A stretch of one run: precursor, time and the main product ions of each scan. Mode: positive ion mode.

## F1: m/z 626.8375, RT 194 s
624.0337:100 623.0330:36 577.3077:32 215.1388:19 159.0904:14 625.0341:13 201.1229:13 578.3105:12 197.1283:12 229.1520:12 156.0758:12 323.1720:11 480.2567:11 173.1276:10 326.2084:10 541.0050:10 315.1652:10 226.1204:9 136.0771:9 187.1444:8 129.1018:8 542.0067:7

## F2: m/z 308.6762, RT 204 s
110.0718:100 120.0813:32 166.0615:27 237.1363:23 223.1520:20 164.1191:17 136.0767:16 209.1410:14 235.1192:13 86.0972:13 251.1492:11 164.0658:10 173.1299:10 178.1359:9 138.0961:8 111.0745:7 121.0816:7 74.0591:7 220.1060:6

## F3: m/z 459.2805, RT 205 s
201.1242:100 229.1186:30 86.0976:20 187.1083:16 120.0817:15 214.1201:14 200.1385:14 136.0753:13 202.1281:12 72.0818:11 156.1000:10 132.1017:10 231.1725:9 169.0956:8 183.1116:7 215.1036:7 186.1235:7 245.1883:7 129.1040:6 197.0936:6 197.1299:6 166.0897:5

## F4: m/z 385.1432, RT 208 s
180.1024:100 124.0768:13 181.1047:12 303.1739:8 120.0805:6 129.1022:5 197.1295:3 179.0937:2 196.1456:2 260.0560:2 169.1332:2 130.0635:2 183.1162:2 121.0886:2 182.1000:2 86.0982:2 84.0466:2 102.0567:1 136.0716:1 125.0723:1 110.0668:1 171.0732:1

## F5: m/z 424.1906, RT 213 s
180.1015:100 303.1695:18 181.1053:16 124.0760:15 120.0798:4 304.1740:3 129.1008:2 159.0869:2 201.1260:2 179.0951:2 182.1097:2 210.0582:2 138.0872:2 147.1160:2 211.1432:2 246.1140:1 86.0964:1 125.0769:1 197.1285:1 164.0684:1 251.1450:1 309.1316:1

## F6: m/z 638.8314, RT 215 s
229.1547:100 342.2008:26 187.1087:25 229.1171:25 468.1852:21 581.2677:19 120.0818:16 86.0982:13 230.1564:13 397.1440:13 469.1857:9 129.1007:8 201.1230:8 186.1249:8 215.1382:7 455.2910:7 340.1245:7 171.1140:7 343.2052:6 326.2076:6 102.0542:6 213.1567:6

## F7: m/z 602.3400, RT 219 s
359.1577:100 360.1610:15 204.0641:12 361.1738:12 215.1404:10 201.1206:9 229.1547:8 136.0766:6 229.1181:6 358.1604:6 120.0813:6 243.1378:5 86.0972:5 197.1254:4 245.0777:3 159.0894:3 279.1298:3 200.1412:3 211.1438:3 129.1020:3 269.1405:3 327.1333:3

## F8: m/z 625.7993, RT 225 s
623.0315:100 622.0286:46 624.0325:16 540.0045:10 541.0075:9 477.9873:4 558.0151:4 559.0214:3 393.9722:3 475.9915:3 283.1757:3 478.9944:2 455.9847:2 413.9770:2 331.9531:2 415.9728:2 477.0005:2 246.1233:2 129.1024:2 351.9589:2 136.0770:2 502.2518:1

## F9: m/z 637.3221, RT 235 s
536.2347:100 319.1645:81 301.1548:72 166.0865:68 194.0809:58 537.2379:45 273.1594:38 148.0760:34 291.1715:18 320.1669:16 554.2462:16 538.2328:13 302.1562:13 167.0907:8 195.0854:7 274.1645:7 542.2517:6 555.2531:6 149.0802:5 227.1773:5 522.2495:5 199.1810:5

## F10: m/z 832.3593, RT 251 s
303.1703:100 180.1020:100 304.1723:20 530.1934:13 181.1060:12 403.0944:9 528.1796:7 830.3422:7 124.0766:6 531.1976:5 301.1531:4 529.1821:3 305.1805:3 391.0968:3 362.1680:2 371.2512:2 404.0964:2 532.1929:2 373.2692:1 413.0773:1 703.3662:1 414.0816:1

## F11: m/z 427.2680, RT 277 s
427.2664:100 425.2507:8 145.1019:8 371.2553:6 133.1024:6 253.1975:5 317.2095:5 171.1166:5 173.1345:5 237.1557:4 180.0971:4 335.2314:4 151.1129:4

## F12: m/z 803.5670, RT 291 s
341.2476:100 359.2585:48 342.2511:26 360.2615:11 355.2632:10 373.2743:9 323.2373:7 377.2686:4 412.3062:3 343.2540:3 356.2655:3 374.2768:3 324.2413:2 361.2651:1 231.1382:1 159.1171:1 337.2517:1 281.2271:1 378.2720:1

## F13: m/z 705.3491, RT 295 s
580.2654:100 705.3509:57 581.2679:37 455.1823:35 456.1878:27 457.1912:10 582.2751:9 578.2504:8 437.1693:5 382.1550:5 562.2565:4 579.2571:3 508.2462:3 323.1405:3 703.3304:3 687.3397:3 520.2441:3 439.1822:2 536.2684:2 454.1683:2 521.2490:2 412.1593:2

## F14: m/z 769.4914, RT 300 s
355.2640:100 279.2321:93 373.2743:42 356.2680:23 280.2358:19 374.2786:11 137.1323:8 209.1550:6 195.1381:5 151.1489:4 223.1698:4 261.2198:4 95.0866:4 337.2537:3 357.2704:3 173.1340:3 81.0719:3 123.1177:3 109.1028:3 281.2371:2 319.2416:2 191.1434:2

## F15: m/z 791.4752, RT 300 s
301.2143:100 319.2242:36 302.2172:23 431.2760:11 320.2271:8 432.2760:4 279.2318:4 383.2060:3 303.2181:3 371.2606:3 449.2801:3 280.2307:3 355.2657:2 665.3284:2 356.2692:2 405.1734:2 433.2668:2 427.1513:2 373.2685:2 137.1328:2 270.1501:2 384.2153:2

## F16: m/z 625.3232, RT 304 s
622.0289:100 623.0316:27 540.0059:13 558.0171:5 477.9898:5 393.9698:3 475.9926:3 541.0090:3 455.9862:2 413.9764:2 415.9733:2 331.9544:2 351.9600:1

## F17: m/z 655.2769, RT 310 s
655.2766:100 238.1070:13 239.1111:4 653.3887:3 596.2556:3 180.1031:2 353.2507:2 206.0768:2 463.2376:2 652.4021:2 355.2611:2 469.2563:2 496.2914:2 582.2466:2

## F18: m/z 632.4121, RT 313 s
373.2749:100 428.2677:62 419.2612:49 465.2521:48 410.2564:37 419.7652:33 428.7709:24 374.2776:20 410.7619:19 447.2397:19 401.2535:16 420.2709:16 483.2613:16 401.7556:16 355.2653:15 466.2545:14 429.2311:12 427.2651:11 463.2358:8 430.2555:7 392.2486:7 632.4113:6

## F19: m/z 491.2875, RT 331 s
378.1526:100 243.0872:59 379.1540:22 244.0894:15 149.0937:13 95.0873:10 489.2954:9 491.2943:8 474.3578:8 237.1460:7 179.0698:7 301.1515:6 471.3178:5 380.1592:5

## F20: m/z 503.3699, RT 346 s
503.3712:100 501.3529:26 500.3451:17

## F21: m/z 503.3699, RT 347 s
503.3706:100 501.3493:23 500.3453:20 485.2927:12 119.0842:10 175.1146:6 447.2432:6 273.2221:4

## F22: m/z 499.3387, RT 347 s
499.3391:100 149.0940:13 437.1925:8 497.3269:7 119.0850:6 496.3201:6 399.3256:5 199.1473:5 135.0815:5 203.0208:5

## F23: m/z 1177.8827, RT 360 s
357.2794:100 358.2826:26 375.2898:17 785.5924:13 786.5958:7 339.2687:5 376.2933:4 359.2857:3 767.5814:3 787.5994:2 393.3008:2 768.5859:1 340.2715:1

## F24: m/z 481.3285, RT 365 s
481.3282:100 149.0947:21 397.2745:7 189.1279:5 479.3167:5 137.1308:5 131.0861:4 155.1439:4 313.2149:3 423.1876:3 398.2738:3 119.0892:3 314.2191:3 427.3543:3 135.1194:3 165.0952:3 341.2115:3

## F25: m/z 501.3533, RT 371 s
499.3413:100 501.3542:49 361.2713:12 498.3220:7 485.3599:6 133.1026:4

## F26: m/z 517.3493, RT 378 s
517.3522:100 515.3384:12 145.0969:4 515.2955:4 126.0219:4

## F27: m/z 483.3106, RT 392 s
481.3288:100 149.0970:98 483.3097:83 189.1295:48 107.0859:28 243.1663:20 135.1151:16

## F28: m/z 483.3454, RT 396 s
483.3439:100 419.1770:16 437.1859:10 481.3228:8 313.2742:7 151.0760:6 402.1985:5 155.0097:5 149.0928:5 469.2990:4 137.0960:4 420.2102:4

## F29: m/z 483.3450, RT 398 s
483.3445:100 437.1936:6 155.0112:5 419.1793:5 481.3120:4 421.2170:4 165.0902:3 339.2854:3

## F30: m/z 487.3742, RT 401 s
485.3603:100 487.3757:59 419.1771:7 437.1944:2 187.0347:2

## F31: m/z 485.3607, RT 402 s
485.3595:100 483.3085:1 149.0942:1

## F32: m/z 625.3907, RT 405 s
622.0291:100 623.0319:25 540.0054:12 477.9888:4 558.0157:4 393.9708:3 475.9946:2 455.9869:2 541.0072:2 625.3937:2 413.9774:2 415.9720:2 351.9613:1 331.9553:1

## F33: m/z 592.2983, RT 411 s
442.2308:100 301.1546:74 592.2966:46 460.2415:38 443.2301:25 180.1021:25 302.1581:20 303.1673:14 466.2342:11 461.2415:8 444.2320:6 124.0755:5 462.2430:4 148.0040:3 181.1053:3 467.2408:3 589.3838:2 107.0858:2 454.2431:2

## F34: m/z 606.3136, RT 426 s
442.2299:100 606.3127:51 443.2310:27 460.2429:25 461.2387:11 444.2294:7 604.4053:3 604.3754:2

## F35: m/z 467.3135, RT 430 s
467.3135:100 149.0959:26 393.1981:11 317.2442:11 464.3077:5 339.2225:5 242.1391:4 403.1845:4 189.1259:3 394.2038:3

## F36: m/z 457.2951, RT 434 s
455.3344:100 457.2935:56 165.0923:19 115.0393:14 175.1473:5 357.2310:5 454.2973:4 165.1263:4

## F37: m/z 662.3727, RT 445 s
197.0808:100 198.0839:12 126.0217:12 237.1125:11 263.1275:9 231.1021:7 276.1267:6 107.0862:5 123.1158:4 235.0974:4 250.1116:4 149.1320:3 163.1474:3 662.3766:3 133.1028:3 245.1164:3 238.1192:3 181.0857:3 109.1029:3 121.1021:3 135.1192:3 161.1346:2

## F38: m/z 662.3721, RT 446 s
197.0802:100 198.0844:16 237.1125:14 231.1022:9 263.1257:8 126.0212:7 181.0863:6 109.1002:6 123.1181:5 135.1174:5 149.1317:4 276.1240:4 662.3787:4 163.1483:4 217.1605:4 121.1007:3 264.1290:3 163.1114:3 285.1500:3 250.1126:3 107.0795:3 180.1039:3

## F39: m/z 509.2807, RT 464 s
192.0475:100 509.2827:69 151.0766:18 488.3181:17 507.3107:17 489.3226:11 453.2167:9 490.3135:9 194.0436:8 193.0517:7 315.1819:6

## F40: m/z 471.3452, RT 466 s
471.3447:100 151.0742:14 321.2778:8 253.1649:6 244.1608:4 393.3041:3 322.2837:3 262.1659:3 152.0800:3 318.7704:3 393.8109:2 337.2428:2 318.2697:2 469.3041:2 309.2653:2 319.1927:1 355.2416:1 235.1488:1 394.3045:1

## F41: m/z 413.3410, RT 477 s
151.0759:100 331.2155:39 191.1057:34 165.0904:25 313.2062:20 205.1243:20 413.3456:18 177.0917:17 367.1903:13 152.0790:10 219.1379:10 149.0993:10 189.1318:7 163.1186:7 189.0917:7 175.1137:6 349.2255:5 192.1069:5 203.1044:5 332.2255:4

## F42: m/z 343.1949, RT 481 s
343.1949:100 189.0434:7 263.0967:6 229.0729:5 281.1030:4

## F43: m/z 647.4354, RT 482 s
343.1952:100 361.2058:48 344.1980:21 362.2107:11 345.2056:2 363.2131:2 645.4241:2 384.2267:1 347.1848:1 327.2149:1

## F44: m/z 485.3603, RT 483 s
485.3609:100 321.2757:15 165.0916:4 322.2789:3 483.3562:2 483.3167:2 187.0754:1 269.1744:1 343.1921:1

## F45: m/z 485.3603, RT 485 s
485.3590:100 321.2762:21 483.3748:21 322.2784:9 482.3651:8 457.3346:4

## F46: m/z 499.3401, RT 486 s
499.3394:100 481.3327:2 482.3353:1 497.3533:1 337.2015:1

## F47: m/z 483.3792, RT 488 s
187.0364:100 483.3812:76 321.2737:38 481.3748:10 319.2640:9 205.0490:7

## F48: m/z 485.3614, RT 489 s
485.3600:100 187.0357:41 483.3811:40 321.2766:14 483.3017:13 322.2786:5 453.3736:4 454.3724:3 188.0376:3 319.2595:3

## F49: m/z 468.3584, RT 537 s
468.3579:100 305.2831:11 186.0646:9 204.0770:3 187.0686:2

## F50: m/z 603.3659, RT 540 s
603.3655:100 600.4607:7 601.4576:4 559.3696:3

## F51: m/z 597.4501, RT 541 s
597.4492:100 595.4338:59 318.2148:9 317.2112:3 558.0130:3 149.0980:2 219.1291:2 189.1258:2 316.2050:2 205.1189:2 594.4260:2 261.1467:2

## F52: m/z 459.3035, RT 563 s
347.1774:100 235.0516:72 291.1132:70 348.1790:17 292.1161:13 176.0701:12 236.0579:12 403.2400:8 147.1130:6 159.0220:5 404.2480:5 457.3502:5 349.1845:4

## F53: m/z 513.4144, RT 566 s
513.4138:100 291.1117:5 347.1720:4

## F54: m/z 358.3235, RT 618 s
219.1733:100 220.1784:18 343.3060:13 273.2213:10 203.1452:9 221.1827:5 301.2542:5 205.1579:4 217.1571:4

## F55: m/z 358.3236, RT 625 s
219.1737:100 203.1420:18 343.3011:16 220.1788:15 273.2201:13 217.1583:5 163.1119:4 161.0985:4 205.1589:4 162.0975:4 301.2500:4 344.3013:4 274.2271:3 204.1476:3 206.1650:3 358.3244:3

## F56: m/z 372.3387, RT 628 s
233.1897:100 217.1591:25 175.1119:12 234.1934:12 173.1312:5

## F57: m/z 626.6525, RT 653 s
623.0314:100 624.0331:63 541.0082:15 190.9012:13 542.0105:9 625.0349:7 560.0122:5 394.9691:5 478.9865:4 559.0240:4 393.9686:4 479.9959:4 558.0085:3 540.0047:3 476.9895:3 622.0276:3 413.9774:3 287.9390:2 477.9894:2

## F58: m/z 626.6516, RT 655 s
623.0305:100 624.0320:75 190.9009:21 541.0084:17 625.0376:14 559.0146:10 622.0271:9 542.0104:9 478.9972:8 415.9677:5 393.9741:5 458.9844:4 539.9899:4 477.0027:4 416.9763:4 477.9956:4 394.9689:3

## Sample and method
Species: Mus musculus
MS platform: impact
Study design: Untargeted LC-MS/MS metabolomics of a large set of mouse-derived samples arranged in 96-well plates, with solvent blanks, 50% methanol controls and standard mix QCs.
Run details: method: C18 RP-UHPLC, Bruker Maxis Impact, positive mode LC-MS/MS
